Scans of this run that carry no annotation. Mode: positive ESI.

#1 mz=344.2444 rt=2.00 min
105.033 <39>;
110.034 <5>;
116.075 <5>;
133.082 <5>;
141.976 <5>;
144.102 <5>;
147.962 <6>;
162.991 <5>;
163.076 <100>;
164.082 <16>;
171.098 <5>;
181.086 <5>;
182.082 <6>;
185.081 <28>;
186.121 <9>;
197.132 <5>;
273.086 <7>;
308.098 <6>;
314.260 <5>;
324.120 <5>;
327.199 <10>;
342.268 <7>

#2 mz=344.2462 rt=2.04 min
105.033 <51>;
106.036 <10>;
111.046 <6>;
120.064 <7>;
123.044 <6>;
125.061 <8>;
130.071 <6>;
139.035 <8>;
153.050 <17>;
163.075 <100>;
164.080 <19>;
181.040 <6>;
185.081 <22>;
213.074 <6>;
225.097 <6>;
231.097 <8>;
258.840 <6>;
262.094 <6>;
283.176 <6>;
289.166 <6>;
327.212 <8>;
333.719 <6>

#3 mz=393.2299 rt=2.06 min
121.027 <55>;
138.077 <60>;
145.899 <62>;
149.025 <100>;
167.068 <60>;
182.064 <69>;
186.115 <60>;
187.150 <50>;
205.079 <55>;
224.153 <60>;
228.168 <57>;
231.021 <64>;
239.096 <60>;
246.200 <50>;
261.158 <52>;
267.035 <52>;
276.153 <55>;
317.051 <52>;
327.159 <64>;
333.160 <62>;
359.232 <74>;
368.108 <52>

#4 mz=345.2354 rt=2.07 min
105.033 <64>;
125.057 <11>;
130.067 <10>;
133.088 <10>;
136.080 <8>;
139.042 <10>;
153.053 <13>;
154.064 <19>;
163.076 <100>;
164.083 <11>;
175.111 <7>;
177.117 <7>;
181.047 <9>;
185.080 <52>;
186.124 <9>;
193.045 <9>;
214.120 <9>;
231.178 <7>;
246.143 <15>;
290.147 <7>;
303.114 <8>;
327.200 <12>

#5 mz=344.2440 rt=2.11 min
105.033 <58>;
110.036 <14>;
110.076 <8>;
123.045 <12>;
133.086 <18>;
143.118 <7>;
153.054 <19>;
159.096 <8>;
163.076 <100>;
164.078 <21>;
168.084 <7>;
170.054 <11>;
171.103 <8>;
177.110 <9>;
185.080 <53>;
193.052 <9>;
204.044 <9>;
214.116 <21>;
265.189 <7>;
283.176 <12>;
323.180 <8>;
327.201 <29>

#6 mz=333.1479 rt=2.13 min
105.033 <34>;
123.029 <8>;
123.047 <15>;
130.087 <7>;
136.082 <8>;
137.059 <19>;
139.056 <8>;
149.059 <100>;
150.059 <7>;
167.069 <17>;
171.093 <8>;
172.892 <7>;
176.122 <8>;
184.068 <8>;
197.062 <8>;
212.045 <8>;
223.059 <8>;
227.040 <8>;
254.124 <9>;
269.131 <7>;
279.115 <7>;
311.050 <8>

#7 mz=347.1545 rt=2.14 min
107.037 <7>;
110.037 <11>;
112.018 <5>;
123.961 <5>;
125.059 <18>;
127.039 <7>;
132.101 <7>;
139.039 <11>;
140.041 <6>;
150.062 <5>;
153.056 <20>;
154.063 <13>;
170.062 <5>;
173.127 <7>;
185.082 <100>;
186.083 <16>;
187.084 <10>;
211.076 <6>;
214.116 <10>;
218.124 <5>;
257.157 <5>;
328.192 <7>

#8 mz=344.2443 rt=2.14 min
105.033 <48>;
110.036 <11>;
113.106 <11>;
125.059 <10>;
127.037 <10>;
129.105 <13>;
133.086 <15>;
135.042 <12>;
139.040 <11>;
153.054 <14>;
154.063 <15>;
163.075 <100>;
164.079 <20>;
170.054 <13>;
181.049 <12>;
185.082 <90>;
186.125 <7>;
187.104 <13>;
214.120 <9>;
227.151 <8>;
317.033 <8>;
327.204 <20>

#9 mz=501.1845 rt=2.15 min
129.100 <38>;
137.058 <82>;
167.052 <36>;
174.971 <36>;
203.074 <47>;
249.119 <44>;
267.054 <40>;
273.102 <40>;
300.134 <38>;
301.165 <44>;
301.240 <44>;
331.692 <40>;
337.100 <44>;
349.932 <42>;
351.239 <40>;
369.123 <100>;
401.230 <40>;
435.111 <40>;
443.302 <60>;
444.718 <47>;
463.516 <55>;
467.243 <47>

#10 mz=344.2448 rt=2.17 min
105.033 <39>;
110.037 <14>;
111.044 <7>;
125.061 <12>;
133.085 <10>;
139.038 <16>;
153.056 <32>;
163.076 <61>;
164.077 <6>;
170.055 <7>;
177.110 <7>;
181.051 <8>;
185.082 <100>;
187.108 <8>;
211.085 <6>;
214.118 <6>;
228.132 <5>;
247.134 <6>;
283.168 <7>;
286.195 <5>;
327.202 <22>;
328.203 <7>

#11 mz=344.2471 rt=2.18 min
99.094 <7>;
105.034 <73>;
106.037 <12>;
110.036 <15>;
111.045 <11>;
125.059 <37>;
128.079 <8>;
133.084 <15>;
139.040 <10>;
143.120 <7>;
147.083 <7>;
149.147 <7>;
153.055 <15>;
154.063 <9>;
163.076 <100>;
164.076 <17>;
177.114 <9>;
185.081 <95>;
214.119 <12>;
230.118 <8>;
283.176 <10>;
327.202 <29>

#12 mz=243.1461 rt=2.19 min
105.033 <15>;
121.105 <9>;
123.079 <10>;
128.061 <8>;
129.067 <20>;
132.102 <57>;
142.101 <9>;
149.058 <9>;
151.112 <10>;
154.051 <10>;
167.068 <9>;
167.105 <12>;
197.128 <100>;
198.135 <16>;
201.191 <14>;
204.112 <9>;
207.103 <8>;
209.065 <10>;
214.117 <9>;
221.062 <10>;
239.086 <10>;
241.141 <15>

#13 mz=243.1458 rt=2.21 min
95.050 <10>;
105.069 <6>;
121.100 <6>;
123.115 <9>;
129.065 <20>;
129.096 <6>;
132.101 <56>;
151.116 <7>;
158.092 <6>;
165.098 <6>;
183.103 <8>;
197.128 <100>;
198.130 <28>;
207.141 <11>;
208.149 <6>;
211.135 <13>;
212.065 <6>;
215.139 <6>;
225.124 <6>;
226.125 <6>;
228.204 <6>;
241.141 <17>

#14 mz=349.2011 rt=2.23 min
98.973 <13>;
115.048 <12>;
127.041 <13>;
129.103 <24>;
144.039 <15>;
154.059 <34>;
156.038 <15>;
185.080 <100>;
186.087 <21>;
192.051 <13>;
209.033 <13>;
211.082 <13>;
217.077 <13>;
237.082 <13>;
247.084 <12>;
281.105 <13>;
297.186 <16>;
307.096 <13>;
313.059 <12>;
340.887 <14>;
347.104 <12>;
347.221 <12>

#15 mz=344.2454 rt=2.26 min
105.033 <53>;
106.039 <17>;
120.081 <6>;
121.028 <6>;
125.060 <12>;
133.085 <25>;
163.075 <100>;
164.079 <19>;
177.111 <11>;
185.082 <27>;
187.103 <14>;
188.112 <15>;
195.124 <7>;
211.074 <7>;
215.100 <9>;
239.151 <21>;
283.178 <8>;
312.043 <7>;
325.077 <7>;
327.201 <51>;
328.205 <26>;
330.147 <8>

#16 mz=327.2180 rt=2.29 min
118.069 <8>;
132.106 <8>;
133.086 <100>;
134.089 <21>;
136.078 <13>;
147.047 <8>;
165.128 <8>;
177.076 <8>;
177.112 <44>;
179.110 <9>;
185.162 <13>;
195.124 <10>;
215.138 <8>;
221.137 <10>;
239.152 <11>;
283.173 <11>;
285.278 <19>;
286.281 <21>;
290.069 <9>;
312.117 <10>;
325.165 <17>;
325.197 <11>

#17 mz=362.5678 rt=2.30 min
105.033 <18>;
120.078 <13>;
129.103 <8>;
143.116 <18>;
163.074 <100>;
164.079 <8>;
171.095 <8>;
174.110 <7>;
184.070 <9>;
213.159 <6>;
225.046 <6>;
229.118 <8>;
231.112 <7>;
247.018 <7>;
249.094 <7>;
305.158 <13>;
308.824 <8>;
313.119 <6>;
317.220 <8>;
343.150 <14>;
344.156 <10>;
356.167 <7>

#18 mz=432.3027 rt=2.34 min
86.102 <4>;
133.086 <32>;
155.034 <4>;
177.114 <16>;
179.934 <4>;
181.115 <5>;
195.117 <6>;
197.128 <4>;
205.099 <5>;
214.114 <4>;
221.137 <7>;
243.164 <4>;
265.174 <5>;
302.180 <6>;
350.862 <4>;
357.177 <5>;
371.138 <5>;
371.219 <6>;
404.178 <5>;
415.255 <100>;
416.256 <24>;
417.265 <7>

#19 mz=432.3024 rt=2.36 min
131.071 <5>;
133.087 <36>;
134.090 <5>;
154.129 <5>;
160.085 <4>;
162.079 <4>;
177.112 <28>;
178.115 <4>;
192.064 <4>;
193.088 <5>;
221.136 <8>;
254.019 <4>;
265.165 <8>;
284.133 <5>;
303.080 <6>;
309.192 <6>;
327.197 <7>;
371.226 <9>;
410.889 <5>;
415.254 <100>;
416.253 <17>;
426.724 <4>

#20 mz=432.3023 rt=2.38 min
110.070 <7>;
120.081 <7>;
129.105 <12>;
133.086 <37>;
156.103 <7>;
163.074 <7>;
177.113 <35>;
207.146 <7>;
221.136 <19>;
245.133 <8>;
270.176 <8>;
276.147 <9>;
283.132 <9>;
327.205 <10>;
371.225 <9>;
397.247 <16>;
400.995 <7>;
412.858 <7>;
413.236 <9>;
415.254 <100>;
416.257 <40>;
417.258 <9>

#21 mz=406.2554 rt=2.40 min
124.041 <40>;
129.102 <58>;
130.071 <36>;
133.027 <34>;
173.133 <49>;
175.073 <70>;
208.137 <34>;
227.183 <49>;
270.147 <36>;
274.105 <36>;
275.176 <41>;
278.162 <36>;
288.155 <37>;
314.669 <36>;
321.121 <41>;
323.117 <40>;
348.219 <37>;
348.884 <36>;
375.146 <45>;
392.654 <44>;
400.230 <100>;
400.895 <59>

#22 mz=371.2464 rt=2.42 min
89.882 <7>;
106.033 <7>;
109.102 <8>;
125.135 <8>;
128.023 <7>;
133.027 <7>;
133.086 <100>;
134.089 <23>;
177.112 <74>;
178.116 <17>;
179.121 <10>;
195.122 <7>;
221.140 <23>;
223.035 <8>;
239.151 <7>;
279.131 <8>;
283.174 <17>;
319.143 <8>;
327.201 <14>;
328.204 <7>;
354.164 <7>;
369.190 <11>

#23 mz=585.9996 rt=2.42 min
106.048 <58>;
129.103 <96>;
160.123 <60>;
193.080 <52>;
221.077 <62>;
229.133 <100>;
245.137 <69>;
253.088 <65>;
254.083 <52>;
283.045 <54>;
315.195 <79>;
352.167 <79>;
418.749 <62>;
447.258 <54>;
485.801 <56>;
498.215 <62>;
532.678 <54>;
550.308 <75>;
558.277 <81>;
562.305 <58>;
583.308 <62>;
584.353 <54>

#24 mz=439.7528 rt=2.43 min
106.050 <8>;
129.102 <8>;
159.110 <6>;
218.062 <5>;
238.088 <5>;
253.091 <5>;
260.153 <5>;
264.006 <5>;
305.097 <8>;
306.108 <6>;
325.188 <8>;
334.689 <6>;
355.128 <5>;
384.194 <7>;
401.115 <6>;
429.954 <6>;
430.730 <11>;
435.235 <10>;
435.752 <7>;
436.925 <6>;
437.236 <100>;
438.238 <58>

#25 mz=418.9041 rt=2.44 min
106.050 <56>;
110.073 <18>;
203.065 <14>;
221.077 <39>;
233.079 <11>;
253.092 <30>;
263.076 <11>;
289.054 <11>;
334.152 <10>;
335.157 <13>;
340.178 <11>;
365.193 <11>;
383.872 <35>;
384.196 <23>;
401.157 <15>;
404.146 <11>;
412.818 <10>;
412.877 <100>;
413.211 <54>;
416.914 <10>;
417.029 <11>;
417.103 <13>

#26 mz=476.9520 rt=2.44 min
108.051 <48>;
116.030 <48>;
134.081 <48>;
143.118 <75>;
153.104 <46>;
171.111 <79>;
172.115 <48>;
183.152 <46>;
188.073 <60>;
245.082 <77>;
249.034 <46>;
263.130 <52>;
280.052 <60>;
337.101 <100>;
409.898 <58>;
413.214 <50>;
418.891 <54>;
460.781 <52>;
470.214 <52>;
471.063 <54>;
474.665 <52>;
475.288 <52>

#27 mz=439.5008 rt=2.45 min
98.979 <3>;
119.089 <3>;
129.102 <4>;
130.069 <3>;
166.090 <3>;
187.107 <3>;
226.115 <3>;
229.124 <3>;
253.093 <6>;
268.170 <3>;
268.196 <3>;
273.096 <3>;
298.150 <3>;
300.161 <3>;
305.105 <4>;
413.937 <3>;
418.885 <4>;
430.709 <4>;
431.233 <3>;
434.978 <3>;
435.475 <3>;
437.236 <100>

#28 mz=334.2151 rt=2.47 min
105.034 <15>;
147.080 <5>;
149.060 <100>;
150.063 <12>;
155.119 <4>;
157.059 <3>;
160.132 <48>;
161.136 <5>;
173.127 <7>;
175.073 <6>;
176.072 <5>;
195.098 <6>;
201.120 <5>;
206.100 <5>;
211.082 <4>;
215.129 <7>;
229.148 <4>;
247.165 <14>;
266.094 <4>;
300.093 <3>;
315.137 <4>;
316.186 <6>

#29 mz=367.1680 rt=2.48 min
93.050 <3>;
116.073 <3>;
119.061 <3>;
120.052 <3>;
120.083 <3>;
121.039 <8>;
169.114 <4>;
171.033 <3>;
212.078 <4>;
239.136 <3>;
267.129 <3>;
279.135 <3>;
295.215 <3>;
309.076 <3>;
331.124 <3>;
343.365 <3>;
347.041 <3>;
349.140 <12>;
351.150 <3>;
364.201 <3>;
365.136 <100>;
365.204 <6>

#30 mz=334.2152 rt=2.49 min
102.054 <7>;
105.034 <13>;
147.075 <8>;
149.059 <100>;
150.063 <14>;
160.133 <86>;
167.074 <7>;
173.130 <16>;
175.072 <12>;
201.124 <12>;
203.125 <6>;
215.129 <12>;
219.136 <7>;
229.157 <12>;
230.157 <8>;
247.165 <18>;
260.167 <7>;
271.158 <7>;
316.185 <11>;
317.166 <7>;
318.174 <7>;
334.218 <15>

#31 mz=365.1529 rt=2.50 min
97.101 <31>;
103.057 <35>;
121.037 <58>;
137.056 <34>;
139.047 <32>;
150.069 <38>;
166.067 <35>;
166.095 <32>;
197.017 <37>;
218.154 <34>;
226.104 <44>;
231.178 <32>;
234.125 <77>;
235.122 <38>;
243.100 <31>;
293.177 <35>;
335.173 <34>;
339.102 <32>;
345.144 <49>;
347.141 <32>;
363.155 <61>;
363.201 <100>

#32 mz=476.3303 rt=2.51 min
115.040 <8>;
133.047 <11>;
133.086 <23>;
134.051 <6>;
134.088 <16>;
150.073 <6>;
177.112 <42>;
178.117 <6>;
191.102 <8>;
209.116 <10>;
221.136 <7>;
223.148 <7>;
245.141 <5>;
265.166 <14>;
309.183 <6>;
337.103 <13>;
353.218 <8>;
415.251 <16>;
448.732 <6>;
459.280 <100>;
460.283 <32>;
461.294 <10>

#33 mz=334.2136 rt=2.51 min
98.977 <10>;
102.055 <16>;
105.033 <25>;
129.068 <12>;
147.077 <23>;
149.060 <84>;
150.063 <14>;
160.133 <100>;
161.134 <23>;
164.082 <10>;
173.127 <16>;
174.128 <19>;
175.072 <26>;
182.093 <12>;
184.062 <12>;
201.120 <15>;
202.149 <10>;
215.126 <56>;
247.164 <45>;
270.148 <14>;
286.201 <10>;
316.191 <20>

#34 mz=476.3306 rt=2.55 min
103.035 <3>;
133.087 <24>;
171.056 <3>;
177.112 <24>;
178.112 <4>;
181.056 <3>;
221.140 <10>;
265.138 <4>;
265.165 <7>;
309.189 <7>;
328.207 <3>;
331.243 <3>;
337.104 <3>;
338.110 <4>;
371.222 <7>;
415.254 <7>;
428.746 <4>;
459.280 <100>;
460.284 <37>;
461.289 <4>;
466.921 <3>;
474.266 <3>

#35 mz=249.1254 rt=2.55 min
115.055 <76>;
128.065 <67>;
129.071 <50>;
141.073 <52>;
155.064 <41>;
157.065 <41>;
157.086 <50>;
159.080 <90>;
161.058 <71>;
162.066 <48>;
162.979 <50>;
167.102 <38>;
170.098 <48>;
172.046 <41>;
187.080 <84>;
189.093 <100>;
191.030 <47>;
199.074 <55>;
217.054 <41>;
231.110 <40>;
232.128 <40>;
247.088 <59>

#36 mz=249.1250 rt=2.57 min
96.091 <45>;
115.057 <73>;
125.100 <64>;
128.060 <61>;
147.083 <48>;
153.073 <50>;
157.081 <70>;
159.082 <77>;
171.046 <43>;
189.091 <80>;
195.077 <43>;
199.095 <45>;
213.113 <100>;
214.115 <70>;
215.139 <43>;
219.105 <45>;
221.073 <43>;
231.101 <79>;
231.123 <95>;
232.123 <55>;
233.120 <55>;
247.127 <61>

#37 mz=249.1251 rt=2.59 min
103.055 <58>;
115.054 <71>;
128.062 <71>;
129.069 <59>;
131.048 <60>;
132.059 <55>;
143.050 <66>;
143.103 <78>;
157.085 <51>;
159.081 <45>;
175.094 <59>;
187.073 <58>;
189.085 <51>;
204.077 <95>;
205.085 <62>;
213.110 <79>;
216.079 <73>;
217.140 <41>;
227.064 <38>;
231.054 <45>;
231.103 <52>;
231.121 <100>

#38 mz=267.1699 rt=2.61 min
102.049 <8>;
115.055 <18>;
123.117 <11>;
127.078 <8>;
130.083 <8>;
139.051 <13>;
151.038 <8>;
159.081 <12>;
161.060 <9>;
172.057 <9>;
187.075 <10>;
189.059 <8>;
195.027 <8>;
203.071 <8>;
206.089 <12>;
207.097 <23>;
208.102 <10>;
219.101 <12>;
221.077 <8>;
249.112 <100>;
250.115 <14>;
265.143 <32>

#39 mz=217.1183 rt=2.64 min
97.989 <8>;
101.065 <10>;
105.033 <15>;
110.973 <9>;
111.044 <27>;
112.050 <8>;
115.057 <16>;
122.861 <10>;
124.993 <8>;
129.060 <15>;
134.995 <10>;
155.070 <45>;
156.071 <8>;
159.080 <9>;
173.081 <100>;
174.086 <8>;
175.079 <9>;
177.095 <8>;
186.050 <10>;
187.071 <8>;
189.092 <14>;
212.946 <9>

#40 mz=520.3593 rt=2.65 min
115.062 <5>;
133.085 <16>;
175.983 <5>;
177.114 <21>;
179.133 <5>;
189.092 <5>;
219.103 <9>;
221.140 <26>;
233.072 <5>;
289.270 <5>;
305.111 <5>;
309.188 <9>;
311.103 <5>;
314.116 <5>;
325.113 <5>;
429.246 <5>;
459.286 <8>;
460.288 <6>;
470.977 <6>;
503.307 <100>;
504.308 <43>;
505.307 <8>

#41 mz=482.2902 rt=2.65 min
112.090 <31>;
114.094 <32>;
120.076 <28>;
159.068 <32>;
160.078 <28>;
181.050 <38>;
184.071 <28>;
191.104 <41>;
207.100 <45>;
217.048 <30>;
239.094 <34>;
250.014 <28>;
252.122 <31>;
267.152 <100>;
289.101 <39>;
319.079 <30>;
321.160 <35>;
337.107 <31>;
399.658 <30>;
401.134 <30>;
433.913 <32>;
451.951 <39>

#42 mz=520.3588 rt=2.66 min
133.086 <29>;
134.087 <6>;
177.111 <24>;
219.102 <9>;
221.137 <20>;
239.089 <5>;
265.165 <7>;
285.086 <4>;
309.135 <4>;
309.194 <7>;
325.144 <6>;
337.107 <8>;
359.169 <7>;
381.700 <4>;
459.276 <16>;
476.282 <4>;
485.293 <4>;
503.305 <100>;
504.308 <28>;
505.315 <12>;
507.492 <4>;
517.212 <5>

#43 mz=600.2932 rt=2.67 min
161.093 <9>;
168.077 <9>;
170.067 <17>;
171.083 <10>;
173.053 <9>;
187.079 <11>;
188.074 <11>;
189.094 <17>;
219.104 <16>;
249.113 <100>;
250.115 <44>;
251.129 <13>;
252.138 <9>;
263.070 <10>;
267.121 <47>;
268.122 <22>;
269.142 <9>;
283.151 <11>;
331.095 <9>;
337.105 <12>;
365.137 <9>;
436.107 <9>

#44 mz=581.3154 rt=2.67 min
142.996 <7>;
167.070 <13>;
181.051 <15>;
223.133 <8>;
227.070 <9>;
229.115 <9>;
239.126 <10>;
249.119 <8>;
265.138 <8>;
267.117 <8>;
267.154 <11>;
337.104 <19>;
338.108 <11>;
365.135 <100>;
366.141 <39>;
367.145 <7>;
417.151 <21>;
462.661 <7>;
468.185 <7>;
579.190 <10>;
579.636 <10>;
579.697 <7>

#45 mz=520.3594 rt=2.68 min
133.086 <23>;
155.119 <4>;
177.112 <18>;
219.102 <14>;
221.138 <18>;
239.079 <6>;
265.165 <5>;
283.176 <7>;
309.195 <5>;
337.104 <14>;
365.145 <7>;
412.087 <4>;
417.172 <4>;
459.284 <6>;
474.869 <5>;
480.485 <5>;
485.305 <6>;
498.497 <6>;
503.305 <100>;
504.307 <20>;
505.317 <8>;
507.501 <9>

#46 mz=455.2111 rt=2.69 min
103.055 <6>;
114.096 <6>;
159.143 <6>;
181.051 <6>;
182.050 <8>;
199.061 <6>;
210.179 <6>;
213.106 <6>;
227.088 <10>;
239.088 <100>;
240.092 <8>;
241.094 <6>;
253.162 <6>;
254.096 <6>;
279.148 <6>;
316.127 <6>;
331.160 <6>;
343.653 <6>;
378.127 <6>;
394.232 <6>;
449.149 <6>;
453.341 <20>

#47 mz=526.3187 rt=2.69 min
98.973 <20>;
118.089 <21>;
134.093 <20>;
151.039 <43>;
160.075 <20>;
181.050 <100>;
201.087 <28>;
219.089 <36>;
303.086 <21>;
307.118 <20>;
313.099 <20>;
317.083 <21>;
335.195 <20>;
347.174 <21>;
410.200 <20>;
410.668 <20>;
464.283 <21>;
509.264 <22>;
517.657 <27>;
523.568 <23>;
523.946 <21>;
524.263 <25>

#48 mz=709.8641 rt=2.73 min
110.093 <4>;
137.056 <7>;
147.079 <5>;
205.980 <4>;
219.109 <4>;
223.103 <5>;
246.082 <4>;
281.133 <4>;
325.086 <4>;
365.135 <100>;
366.140 <24>;
367.139 <7>;
367.182 <8>;
369.167 <4>;
406.027 <4>;
411.204 <4>;
515.497 <5>;
544.154 <4>;
553.669 <4>;
615.002 <4>;
658.356 <4>;
707.317 <7>

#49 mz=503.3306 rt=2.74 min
131.070 <8>;
133.086 <100>;
134.091 <6>;
163.080 <6>;
177.112 <42>;
178.114 <7>;
181.049 <14>;
182.054 <14>;
221.135 <25>;
263.139 <10>;
265.164 <26>;
276.150 <5>;
286.151 <5>;
309.190 <8>;
371.223 <16>;
397.235 <8>;
415.256 <10>;
459.280 <11>;
461.187 <6>;
462.888 <6>;
478.728 <6>;
492.821 <6>

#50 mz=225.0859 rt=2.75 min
95.047 <7>;
115.060 <8>;
119.049 <10>;
119.083 <8>;
132.022 <7>;
133.105 <8>;
137.093 <12>;
147.045 <23>;
147.079 <7>;
149.024 <7>;
153.087 <8>;
159.078 <8>;
163.111 <10>;
164.049 <7>;
165.090 <8>;
167.104 <10>;
175.039 <46>;
179.080 <8>;
189.048 <8>;
207.066 <100>;
208.068 <10>;
209.151 <12>

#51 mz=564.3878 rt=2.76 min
89.058 <6>;
129.103 <11>;
131.069 <6>;
133.085 <23>;
138.101 <6>;
177.111 <46>;
221.137 <7>;
233.072 <6>;
249.107 <6>;
265.162 <9>;
305.677 <6>;
309.190 <6>;
323.146 <8>;
337.102 <13>;
338.106 <9>;
371.222 <8>;
503.300 <6>;
547.332 <100>;
548.335 <37>;
549.335 <13>;
550.350 <7>;
561.189 <6>

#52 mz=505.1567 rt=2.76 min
121.100 <54>;
177.166 <51>;
193.083 <61>;
200.068 <56>;
212.109 <61>;
233.084 <54>;
237.001 <100>;
261.106 <81>;
267.152 <61>;
271.184 <54>;
284.076 <59>;
291.084 <56>;
300.162 <54>;
335.144 <61>;
364.151 <56>;
365.131 <61>;
394.101 <54>;
418.155 <63>;
472.212 <73>;
498.779 <54>;
502.121 <61>;
503.203 <59>

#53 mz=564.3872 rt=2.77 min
133.086 <29>;
167.067 <7>;
175.095 <11>;
177.111 <18>;
178.112 <15>;
221.140 <19>;
265.163 <11>;
273.024 <8>;
307.151 <7>;
309.190 <12>;
323.146 <7>;
337.104 <35>;
353.212 <9>;
415.255 <7>;
441.269 <7>;
459.278 <8>;
460.272 <7>;
504.314 <9>;
547.333 <100>;
548.336 <49>;
549.347 <7>;
561.057 <7>

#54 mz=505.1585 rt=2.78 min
133.029 <72>;
136.071 <54>;
171.046 <64>;
181.049 <74>;
185.083 <56>;
207.092 <62>;
207.132 <62>;
209.096 <62>;
209.150 <100>;
240.108 <56>;
260.217 <59>;
280.092 <59>;
337.105 <90>;
337.171 <59>;
350.181 <62>;
373.114 <56>;
407.214 <56>;
444.249 <56>;
481.272 <62>;
488.245 <62>;
502.127 <56>;
502.186 <59>

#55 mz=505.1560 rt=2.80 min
129.100 <46>;
137.065 <47>;
147.046 <74>;
151.041 <49>;
152.041 <42>;
165.128 <44>;
181.048 <100>;
191.035 <42>;
191.080 <47>;
195.062 <42>;
197.011 <42>;
214.088 <42>;
266.074 <42>;
266.107 <44>;
284.063 <42>;
301.134 <42>;
365.199 <42>;
423.928 <47>;
443.671 <42>;
451.249 <44>;
453.257 <89>;
502.122 <72>

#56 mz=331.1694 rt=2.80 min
105.033 <36>;
122.034 <8>;
123.080 <8>;
125.093 <8>;
128.066 <10>;
146.036 <8>;
149.060 <100>;
150.063 <15>;
151.075 <23>;
157.065 <8>;
169.019 <10>;
171.114 <11>;
181.047 <15>;
189.091 <15>;
191.090 <14>;
203.094 <8>;
252.131 <8>;
253.126 <13>;
256.084 <8>;
277.122 <9>;
287.123 <21>;
288.128 <14>

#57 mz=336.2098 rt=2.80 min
103.056 <30>;
108.091 <25>;
120.081 <100>;
121.087 <39>;
167.065 <36>;
182.136 <27>;
189.004 <26>;
189.130 <27>;
267.051 <27>;
276.973 <29>;
277.129 <26>;
279.069 <31>;
281.082 <26>;
290.174 <26>;
296.196 <29>;
298.186 <29>;
304.993 <30>;
305.095 <69>;
314.102 <35>;
317.083 <26>;
317.149 <55>;
319.165 <31>

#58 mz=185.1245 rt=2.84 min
97.970 <52>;
121.098 <37>;
123.044 <100>;
125.060 <37>;
126.098 <39>;
131.080 <43>;
137.100 <35>;
142.047 <41>;
142.951 <37>;
143.961 <35>;
151.087 <35>;
159.962 <37>;
160.081 <41>;
163.022 <43>;
170.052 <52>;
181.948 <37>

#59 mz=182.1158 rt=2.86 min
100.991 <3>;
102.097 <3>;
107.071 <18>;
108.022 <2>;
139.111 <2>;
154.075 <3>;
155.081 <2>;
159.975 <3>;
163.024 <3>;
163.078 <3>;
163.133 <100>;
164.137 <18>;
165.134 <4>;
180.160 <2>

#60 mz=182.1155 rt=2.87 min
107.071 <18>;
145.017 <7>;
149.048 <3>;
154.076 <3>;
160.073 <2>;
163.032 <3>;
163.133 <100>;
164.136 <13>;
165.093 <2>;
165.138 <2>;
180.071 <4>;
180.156 <3>

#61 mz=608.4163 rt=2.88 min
133.086 <14>;
177.113 <12>;
191.987 <7>;
219.130 <8>;
227.100 <8>;
244.120 <7>;
249.143 <8>;
267.157 <89>;
268.158 <9>;
271.095 <8>;
294.167 <7>;
337.113 <10>;
344.029 <8>;
365.142 <12>;
366.136 <10>;
441.283 <9>;
503.304 <10>;
547.332 <9>;
591.359 <100>;
592.363 <30>;
593.370 <13>;
605.999 <15>

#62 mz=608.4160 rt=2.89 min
133.086 <18>;
134.091 <4>;
175.094 <4>;
177.113 <18>;
221.135 <7>;
239.148 <6>;
265.167 <5>;
267.157 <31>;
268.161 <12>;
283.173 <4>;
309.186 <6>;
355.230 <5>;
365.135 <6>;
366.134 <5>;
415.249 <4>;
503.308 <8>;
547.335 <8>;
591.359 <100>;
592.360 <29>;
593.368 <6>;
605.668 <4>;
606.008 <5>

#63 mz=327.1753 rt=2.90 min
103.053 <13>;
107.071 <42>;
109.104 <7>;
121.064 <8>;
133.061 <10>;
137.060 <52>;
138.060 <8>;
147.080 <10>;
163.074 <26>;
163.133 <100>;
173.057 <8>;
181.051 <11>;
196.086 <8>;
207.126 <8>;
213.062 <9>;
281.132 <8>;
285.106 <8>;
285.283 <8>;
295.131 <11>;
296.133 <11>;
303.296 <15>;
325.196 <16>

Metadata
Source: Homo sapiens
Acquired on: maXis
Run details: material: skin swab
Title: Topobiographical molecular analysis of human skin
